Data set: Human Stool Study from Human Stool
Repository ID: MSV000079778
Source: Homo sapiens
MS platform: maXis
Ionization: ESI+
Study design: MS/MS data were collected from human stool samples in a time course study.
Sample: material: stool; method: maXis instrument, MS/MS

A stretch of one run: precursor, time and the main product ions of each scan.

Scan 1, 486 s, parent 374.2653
MZ: [107.0819,133.0966,135.1146,147.1109,159.1140,213.1575,215.1695,268.2577,269.2582,355.2507]
h: [50,54,60,56,56,68,50,69,94,100]

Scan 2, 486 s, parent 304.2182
MZ: [98.0587,107.0465,108.0510,133.0628,142.1189,147.0780,180.0948,284.2829,302.2956,304.2175]
h: [5,44,7,5,4,4,4,4,9,100]

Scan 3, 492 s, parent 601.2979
MZ: [159.0380,180.0970,239.1337,240.1393,257.1433,258.1503,366.1290,367.1399,367.2025,601.2954]
h: [22,16,43,18,100,32,37,47,14,36]

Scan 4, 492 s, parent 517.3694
MZ: [121.0999,175.1031,175.1343,487.3585,488.3666,489.3690,499.3357,515.2943,515.3378,517.3692]
h: [10,7,7,26,8,7,9,7,11,100]

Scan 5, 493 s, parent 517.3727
MZ: [91.0509,109.0971,121.0984,201.1560,471.3155,487.3648,488.3582,515.2906,515.3489,517.3731]
h: [11,9,14,12,9,33,12,10,25,100]

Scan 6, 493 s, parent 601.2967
MZ: [208.0572,239.1374,257.1442,258.1481,366.1320,367.1382,479.1148,539.2612,599.3375,601.3036]
h: [33,61,100,34,29,51,32,20,21,36]

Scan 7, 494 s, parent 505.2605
MZ: [105.0670,131.0817,159.1085,189.0283,189.1586,203.1730,342.2132,402.2347,445.2342,505.2541]
h: [40,35,34,55,38,100,42,96,48,61]

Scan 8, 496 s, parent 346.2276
MZ: [107.0453,123.0408,145.0598,147.0779,149.0565,150.0558,163.0698,175.0723,189.0808,346.2246]
h: [20,100,11,14,18,13,29,22,14,60]

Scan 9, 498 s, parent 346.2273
MZ: [123.0385,145.0610,149.0552,151.1023,163.0707,171.0774,175.0762,215.1717,273.1429,346.2284]
h: [100,21,34,19,20,19,16,21,25,29]

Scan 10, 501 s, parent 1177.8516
MZ: [339.2596,357.2729,358.2735,359.2759,375.2805,376.2831,767.5626,785.5743,786.5767,787.5781]
h: [8,100,45,5,26,8,3,24,12,3]

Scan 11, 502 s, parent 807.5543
MZ: [357.2696,358.2735,415.2713,416.2744,417.2758,433.2809,434.2848]
h: [9,3,100,28,4,13,4]

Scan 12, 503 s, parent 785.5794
MZ: [195.1328,215.1740,221.1478,243.2048,321.2495,339.2596,357.2751,358.2746,359.2760,375.2803]
h: [7,8,6,6,7,21,100,78,7,8]

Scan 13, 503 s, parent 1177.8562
MZ: [339.2603,357.2754,358.2753,359.2763,375.2816,376.2836,393.2900,767.5641,785.5773,786.5787]
h: [18,100,81,8,64,12,6,6,30,23]

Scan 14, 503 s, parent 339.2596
MZ: [159.1112,173.1275,187.1421,197.1233,199.1420,227.1760,279.2011,281.2202,321.2470,339.2563]
h: [43,28,26,29,32,42,24,33,100,88]

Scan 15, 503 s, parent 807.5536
MZ: [357.2687,358.2737,415.2719,416.2748,417.2777,433.2812,434.2851]
h: [7,3,100,26,4,13,3]

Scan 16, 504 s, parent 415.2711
MZ: [105.0676,119.0828,121.0979,133.0977,135.1147,147.1121,221.1476,357.2693,358.2747,415.2713]
h: [10,13,10,10,9,19,11,55,11,100]

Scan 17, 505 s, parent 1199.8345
MZ: [415.2722,416.2747,417.2785,433.2817,434.2826,807.5539,808.5600,809.5551]
h: [100,26,5,13,3,14,8,2]

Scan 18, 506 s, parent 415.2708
MZ: [107.0828,119.0821,133.0982,135.1140,161.1277,181.1164,357.2693,358.2744,413.2546,415.2706]
h: [8,17,9,8,12,10,35,10,46,100]

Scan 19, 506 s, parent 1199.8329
MZ: [413.2549,414.2576,415.2708,416.2743,417.2769,433.2810,434.2827,807.5547,808.5576,809.5564]
h: [13,4,100,29,6,13,4,19,8,3]

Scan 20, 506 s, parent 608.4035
MZ: [221.1434,339.2613,357.2683,358.2697,429.2230,431.2290,447.2301,448.2351,449.2456,465.2387]
h: [10,15,100,19,13,27,38,11,32,15]

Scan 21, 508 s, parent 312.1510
MZ: [103.0516,131.0450,141.0657,142.0701,169.0600,170.0629,197.0554,199.0692,227.0646,228.0680]
h: [6,18,65,7,100,12,20,21,45,6]

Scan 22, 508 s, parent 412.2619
MZ: [107.0820,119.0825,135.1154,149.1272,161.1270,163.1445,201.1586,357.2683,358.2724,397.3018]
h: [18,21,26,20,27,17,19,100,24,26]

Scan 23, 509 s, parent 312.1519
MZ: [103.0518,112.0724,131.0465,141.0662,142.0684,169.0604,170.0639,197.0538,199.0695,227.0637]
h: [9,8,18,85,11,100,18,27,30,47]

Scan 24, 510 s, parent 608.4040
MZ: [221.1480,301.1477,357.2691,358.2695,431.2393,447.2289,448.2280,449.2451,467.2538,468.2560]
h: [16,18,100,29,39,33,14,41,15,16]

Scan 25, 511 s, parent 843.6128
MZ: [357.2681,383.3175,395.2814,397.2990,398.3031,413.2943,415.3106,416.3130,448.2377,451.2943]
h: [26,11,20,100,27,14,86,26,17,10]

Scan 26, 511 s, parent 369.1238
MZ: [117.0294,145.0240,149.0561,161.0556,175.0675,177.0490,178.0542,225.0842,253.0793,285.1030]
h: [24,68,9,37,14,100,15,8,15,20]

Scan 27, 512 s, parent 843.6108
MZ: [357.2679,395.2825,396.2886,397.2984,398.3029,413.2907,415.3083,416.3139,448.2359,449.2672]
h: [15,19,7,100,37,11,53,24,5,6]

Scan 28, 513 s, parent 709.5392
MZ: [245.2197,263.2285,264.2330,279.2225,281.2383,282.2462,299.2492,315.1815,357.2661,358.2739]
h: [28,63,18,49,44,34,57,20,100,25]

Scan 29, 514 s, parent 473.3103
MZ: [119.0819,133.0979,141.0894,149.0916,159.1162,201.1591,415.2654,431.2382,471.2965,473.3094]
h: [8,10,7,13,8,9,14,8,22,100]

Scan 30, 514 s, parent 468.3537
MZ: [107.0814,147.1156,161.1269,171.1135,213.1567,241.1899,396.2962,397.3000,398.2997,415.3104]
h: [31,38,28,26,42,27,30,100,93,33]

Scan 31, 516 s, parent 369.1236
MZ: [117.0308,145.0244,149.0562,161.0530,175.0697,177.0495,221.0530,225.0874,253.0825,285.1034]
h: [12,71,11,14,18,100,8,9,27,19]

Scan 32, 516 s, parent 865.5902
MZ: [155.0616,357.2679,358.2773,398.3060,471.3000,473.2318,473.3088,474.3086,475.2911,477.2715]
h: [9,7,7,14,20,11,100,36,23,10]

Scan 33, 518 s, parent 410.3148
MZ: [147.1104,149.1264,163.1424,195.1313,215.1684,243.2033,261.1788,339.2578,357.2690,358.2701]
h: [26,21,25,17,20,21,21,19,100,27]

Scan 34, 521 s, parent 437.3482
MZ: [107.0830,147.1090,149.1289,199.1419,201.1541,213.1566,309.2503,310.2507,327.2578,328.2599]
h: [23,22,20,40,23,20,100,35,85,21]

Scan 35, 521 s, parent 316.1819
MZ: [107.0829,109.1005,112.0740,131.0450,135.0404,136.0449,168.1360,187.0674,256.0650,316.1773]
h: [9,12,24,12,100,16,12,14,11,9]

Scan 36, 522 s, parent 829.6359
MZ: [309.2518,327.2603,345.2698,365.3180,383.3203,401.3314,417.3243,418.3321,437.1829,438.1844]
h: [67,96,100,31,38,57,33,31,72,31]

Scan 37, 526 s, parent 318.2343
MZ: [107.0460,107.0828,108.0498,109.0983,112.0744,121.0969,123.1139,133.0621,135.0379,318.2343]
h: [31,6,7,7,7,6,6,10,11,100]

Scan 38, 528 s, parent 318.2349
MZ: [107.0468,108.0505,112.0731,121.0615,133.0608,135.0422,147.0760,154.1190,233.1501,318.2342]
h: [33,3,5,3,5,2,4,2,2,100]

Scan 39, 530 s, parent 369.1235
MZ: [117.0306,145.0242,146.0292,147.0323,149.0583,161.0570,177.0489,219.0596,253.0775,285.1066]
h: [29,68,27,13,14,28,100,15,24,18]

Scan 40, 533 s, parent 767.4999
MZ: [155.0667,165.0892,588.3930,589.3925,606.4003,607.4008,608.4083,624.4033,625.4120,765.5185]
h: [19,17,52,23,100,45,39,43,23,19]

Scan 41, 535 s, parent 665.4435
MZ: [221.1324,333.1924,337.2259,339.2436,340.2142,350.1569,351.2784,353.2241,663.4240,665.4395]
h: [33,18,42,35,17,19,41,26,33,100]

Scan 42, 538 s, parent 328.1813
MZ: [103.0528,104.0511,124.0765,131.0454,132.0499,135.0417,152.1043,161.0538,197.0881,215.0985]
h: [44,10,9,100,15,12,12,22,11,8]

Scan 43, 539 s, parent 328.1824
MZ: [103.0519,107.0497,131.0461,132.0485,133.0593,135.0406,153.1092,161.0552,162.0587,167.1246]
h: [38,12,100,16,12,7,8,29,9,11]

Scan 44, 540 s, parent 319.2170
MZ: [107.0466,109.0964,133.0995,145.0912,171.0699,175.1470,203.1695,243.2047,253.1590,317.2383]
h: [98,75,100,70,53,89,72,52,50,50]

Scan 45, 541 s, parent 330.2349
MZ: [103.0524,107.0466,131.0444,133.0618,147.0763,159.0768,187.1043,215.0999,257.1457,330.2317]
h: [31,100,69,73,65,22,29,26,23,70]

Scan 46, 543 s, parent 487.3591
MZ: [105.0660,146.0741,162.1310,183.1101,215.1779,293.1216,343.2684,357.2675,361.1543,470.2951]
h: [100,71,64,74,66,60,64,60,66,65]

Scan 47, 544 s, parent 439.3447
MZ: [121.0978,133.0983,135.1135,147.1124,149.1260,189.1576,191.1742,201.1590,203.1744,205.1923]
h: [23,18,19,24,42,30,58,23,100,23]

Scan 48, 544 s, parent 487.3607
MZ: [108.0140,135.0773,135.1138,174.0963,183.0917,190.8245,280.2224,361.2071,485.3369,487.3619]
h: [10,13,10,15,10,10,15,10,13,100]

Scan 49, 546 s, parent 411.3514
MZ: [99.0435,109.1004,119.0862,130.0840,149.0931,155.0699,159.1149,175.1071,189.1235,190.1272]
h: [16,19,19,17,100,18,17,23,82,26]

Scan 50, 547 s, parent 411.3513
MZ: [105.0658,121.0978,149.0925,159.1173,171.1084,174.0983,175.1087,189.1202,190.1277,203.1376]
h: [17,14,100,14,20,25,34,32,16,20]

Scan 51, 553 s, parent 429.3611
MZ: [105.0692,121.0952,149.0921,150.0956,165.0927,173.1310,175.1043,189.1231,203.1343,269.1806]
h: [8,11,100,10,9,8,8,39,9,8]

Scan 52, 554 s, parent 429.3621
MZ: [109.0967,121.1007,123.0720,135.1086,149.0921,174.0993,176.1476,189.1217,190.1286,251.1587]
h: [13,15,15,15,100,20,13,64,14,17]

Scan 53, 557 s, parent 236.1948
MZ: [95.0468,105.0657,124.1166,133.0939,138.0873,152.1108,164.1004,178.1177,179.1072,236.1954]
h: [25,19,18,23,29,21,23,20,17,100]

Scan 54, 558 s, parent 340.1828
MZ: [103.0520,112.0742,113.0788,131.0471,135.0433,161.0553,164.1009,178.1191,179.1249,340.1812]
h: [35,73,18,100,22,54,42,15,51,27]

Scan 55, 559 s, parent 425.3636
MZ: [110.1025,121.1015,135.1130,149.0912,149.1776,151.0738,173.1301,175.1405,322.3015,323.3055]
h: [5,13,5,11,5,5,8,7,100,28]

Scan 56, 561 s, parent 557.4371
MZ: [95.0832,119.0826,121.0986,161.1304,175.1426,303.2245,467.3726,485.3875,521.4258,557.4429]
h: [31,29,23,24,25,25,44,65,25,100]

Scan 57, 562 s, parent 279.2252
MZ: [93.0668,95.0837,107.0835,109.0994,121.0981,123.1154,131.0823,135.1137,145.0987,173.1266]
h: [31,100,45,53,31,38,60,37,33,36]

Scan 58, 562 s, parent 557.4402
MZ: [109.0981,119.0835,145.0985,161.1279,175.1431,201.1586,485.3851,521.4223,539.4282,557.4444]
h: [15,13,18,17,12,15,18,16,17,100]

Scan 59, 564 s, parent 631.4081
MZ: [165.0939,317.1722,318.1757,333.1904,335.1814,336.1781,337.2088,337.2314,353.1912,354.1952]
h: [17,50,27,18,100,37,23,21,60,16]

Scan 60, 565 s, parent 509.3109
MZ: [95.0849,121.1031,133.0969,177.1577,191.1016,213.1603,343.2528,465.3239,466.3335,509.3109]
h: [12,17,11,16,24,11,11,26,12,100]

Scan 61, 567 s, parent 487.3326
MZ: [121.0987,173.1277,177.1591,178.1630,187.1430,188.1454,189.1589,203.1737,233.1451,247.1626]
h: [7,24,100,14,33,10,18,6,20,25]

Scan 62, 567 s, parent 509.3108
MZ: [110.0624,125.0946,148.1082,161.1264,165.0909,166.0886,293.2058,465.3243,507.3076,509.3121]
h: [13,12,19,14,22,13,16,19,29,100]

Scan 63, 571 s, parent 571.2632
MZ: [112.0728,192.0974,201.0488,310.1372,336.1521,338.1302,373.0967,401.0892,458.1851,486.1785]
h: [53,56,45,53,39,66,53,40,51,100]

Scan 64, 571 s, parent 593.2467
MZ: [227.0642,293.1987,299.1361,308.1178,309.1212,319.2161,321.2538,343.1594,591.3824,593.2435]
h: [15,52,17,54,20,30,15,37,26,100]

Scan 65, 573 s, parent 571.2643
MZ: [112.0736,166.0829,192.0985,201.0481,336.1500,338.1270,373.0981,458.1862,486.1789,487.1812]
h: [45,38,66,51,47,45,54,52,100,53]

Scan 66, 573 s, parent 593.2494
MZ: [180.0955,293.1957,299.1359,301.1417,303.1685,308.1135,309.1225,343.1543,591.3607,593.2470]
h: [63,50,35,45,32,71,32,42,32,100]

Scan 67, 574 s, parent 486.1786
MZ: [159.1122,161.1283,173.1289,175.1437,177.1592,187.1428,189.1584,233.1462,245.1481,247.1613]
h: [30,36,49,22,100,36,42,35,25,49]

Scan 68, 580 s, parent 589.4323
MZ: [180.0967,293.2024,299.1305,301.1476,302.1522,303.1613,304.1641,317.2022,321.2361,466.2186]
h: [58,30,42,100,17,27,10,17,16,11]

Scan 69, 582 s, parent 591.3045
MZ: [124.0723,180.0977,181.1002,299.1321,301.1477,302.1500,303.1631,304.1666,466.2231,467.2264]
h: [3,41,5,9,100,21,22,3,13,4]

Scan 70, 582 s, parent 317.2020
MZ: [97.0628,119.0835,133.1000,141.0753,147.1140,161.1291,243.0826,256.0694,315.0765,317.1980]
h: [49,62,100,47,72,73,64,61,63,62]

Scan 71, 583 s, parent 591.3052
MZ: [124.0719,180.0973,181.1008,299.1320,301.1482,302.1513,303.1621,304.1649,466.2234,467.2251]
h: [3,44,7,8,100,20,22,4,13,4]

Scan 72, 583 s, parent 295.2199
MZ: [91.0526,105.0682,107.0821,119.0827,131.0854,133.0971,151.1076,163.1068,179.1352,277.2095]
h: [31,27,33,28,27,31,100,54,38,38]

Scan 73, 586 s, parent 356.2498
MZ: [105.0683,107.0469,109.0967,131.0454,133.0616,145.0588,147.0757,159.0755,255.1687,356.2499]
h: [17,68,27,28,100,34,37,61,39,40]

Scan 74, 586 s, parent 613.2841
MZ: [202.0792,313.1453,314.1510,317.2002,318.2041,319.2115,321.2316,322.2317,325.1457,613.2834]
h: [9,19,3,100,17,6,10,3,7,7]

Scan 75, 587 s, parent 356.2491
MZ: [95.0826,107.0465,107.0830,109.0978,121.0974,135.1131,149.1286,163.1439,195.1303,356.2493]
h: [31,26,44,32,36,100,63,37,28,55]

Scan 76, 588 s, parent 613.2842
MZ: [146.0537,202.0778,203.0822,313.1444,314.1450,317.2007,318.2044,325.1431,326.1461,613.2814]
h: [19,61,14,100,22,80,12,54,12,17]

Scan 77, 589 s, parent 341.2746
MZ: [107.0830,135.0405,135.1142,145.0934,149.1302,159.1134,173.1227,227.1713,229.1884,323.2660]
h: [35,100,40,34,52,33,40,34,46,57]

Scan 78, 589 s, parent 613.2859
MZ: [202.0786,281.1566,313.1433,314.1490,317.1993,318.2064,321.2323,325.1426,326.1458,613.2839]
h: [58,8,100,18,83,17,14,55,14,18]

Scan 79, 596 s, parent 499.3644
MZ: [140.9996,239.1120,255.1016,273.1156,275.1466,291.1167,469.3589,470.3553,497.3432,499.3615]
h: [6,6,9,8,11,12,24,10,20,100]

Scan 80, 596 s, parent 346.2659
MZ: [107.0472,112.0719,135.0407,136.0425,159.0792,214.7935,222.1772,275.1418,344.2153,346.2646]
h: [29,6,34,6,8,4,4,5,9,100]

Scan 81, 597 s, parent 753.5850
MZ: [149.1286,163.1438,195.1330,209.1480,249.1789,263.1942,323.2669,341.2754,359.2863,360.2894]
h: [12,8,13,8,9,8,12,17,100,30]

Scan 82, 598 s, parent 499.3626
MZ: [121.0988,187.1431,191.1744,215.1745,233.1483,247.1617,415.2389,433.2510,451.2683,499.3639]
h: [26,57,28,26,27,29,47,34,59,100]

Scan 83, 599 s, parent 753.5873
MZ: [149.1290,163.1443,177.1594,195.1335,249.1797,263.1942,323.2668,341.2769,359.2877,360.2904]
h: [12,9,8,11,8,8,11,16,100,23]

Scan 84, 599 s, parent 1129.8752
MZ: [149.1294,195.1339,249.1793,263.1947,323.2673,341.2773,342.2800,359.2902,360.2909,361.2934]
h: [4,5,4,4,6,16,5,100,32,4]

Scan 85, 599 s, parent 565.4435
MZ: [121.0985,135.1138,149.1293,163.1434,195.1332,249.1792,323.2651,341.2759,359.2870,360.2894]
h: [15,30,32,27,20,19,21,20,100,30]

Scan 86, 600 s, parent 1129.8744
MZ: [149.1295,195.1332,249.1796,263.1944,323.2664,341.2769,342.2801,359.2894,360.2907,361.2927]
h: [4,4,4,3,5,15,4,100,25,4]

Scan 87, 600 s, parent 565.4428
MZ: [135.1142,149.1300,163.1441,177.1571,195.1327,249.1781,323.2648,341.2757,359.2859,360.2888]
h: [27,27,33,20,26,15,26,21,100,41]

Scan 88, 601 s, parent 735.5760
MZ: [135.1142,149.1289,163.1452,189.1600,195.1330,249.1797,323.2650,341.2734,359.2871,360.2924]
h: [11,16,11,12,14,11,21,15,100,34]

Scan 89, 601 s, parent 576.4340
MZ: [135.1137,149.0197,149.1292,163.1440,195.1329,301.1346,302.1369,359.2870,360.2941,399.2783]
h: [17,19,17,10,10,100,11,36,9,27]

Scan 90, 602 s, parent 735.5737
MZ: [135.1133,149.1282,163.1444,195.1318,249.1782,263.1931,323.2661,341.2739,359.2850,360.2904]
h: [14,37,16,21,15,16,29,24,100,33]

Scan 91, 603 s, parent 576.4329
MZ: [135.1161,149.0223,149.1292,163.1450,177.1209,177.1613,301.1353,359.2853,360.2853,399.2778]
h: [16,14,39,18,21,13,100,54,18,23]

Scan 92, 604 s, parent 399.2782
MZ: [107.0842,109.0998,121.0978,135.1127,147.1136,149.1286,161.1289,163.1436,323.2636,359.2831]
h: [30,29,39,100,33,71,29,44,42,47]

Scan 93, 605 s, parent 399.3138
MZ: [95.0836,107.0831,109.0989,121.0977,135.1137,149.1278,161.1286,163.1439,323.2648,359.2852]
h: [48,51,63,64,100,93,62,52,62,66]

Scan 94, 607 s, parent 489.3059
MZ: [205.1109,213.1506,235.1541,247.1245,261.1315,290.1754,317.2014,487.3096,487.3682,489.3044]
h: [23,20,21,50,24,21,20,23,100,51]

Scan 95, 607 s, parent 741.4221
MZ: [277.2112,319.2169,320.2744,353.1587,354.1524,359.2865,364.2465,372.1655,568.1063,741.4227]
h: [6,14,6,8,6,6,9,7,6,100]

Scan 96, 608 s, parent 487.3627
MZ: [107.0843,165.1198,175.1429,187.1425,189.1607,217.1535,262.1364,304.1849,485.3548,487.3610]
h: [10,8,9,11,8,7,8,8,14,100]

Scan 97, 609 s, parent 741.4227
MZ: [155.0667,319.2156,321.2243,354.1563,355.1620,359.2859,444.3264,445.2461,447.3006,741.4238]
h: [12,42,11,16,12,20,15,11,10,100]

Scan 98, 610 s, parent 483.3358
MZ: [123.1143,147.1086,173.1274,187.1440,188.1465,191.1740,203.1751,215.1733,233.1474,247.1616]
h: [17,21,55,100,22,37,21,19,44,55]

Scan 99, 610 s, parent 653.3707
MZ: [149.1290,159.1118,351.1599,353.1693,353.2556,359.2884,369.1627,651.3230,651.4572,653.3718]
h: [5,4,8,5,5,4,5,4,6,100]

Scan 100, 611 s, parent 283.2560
MZ: [93.0682,97.0629,107.0833,109.0986,111.0776,121.0984,135.1129,136.1181,149.1291,177.1593]
h: [35,37,92,52,64,92,100,35,82,45]
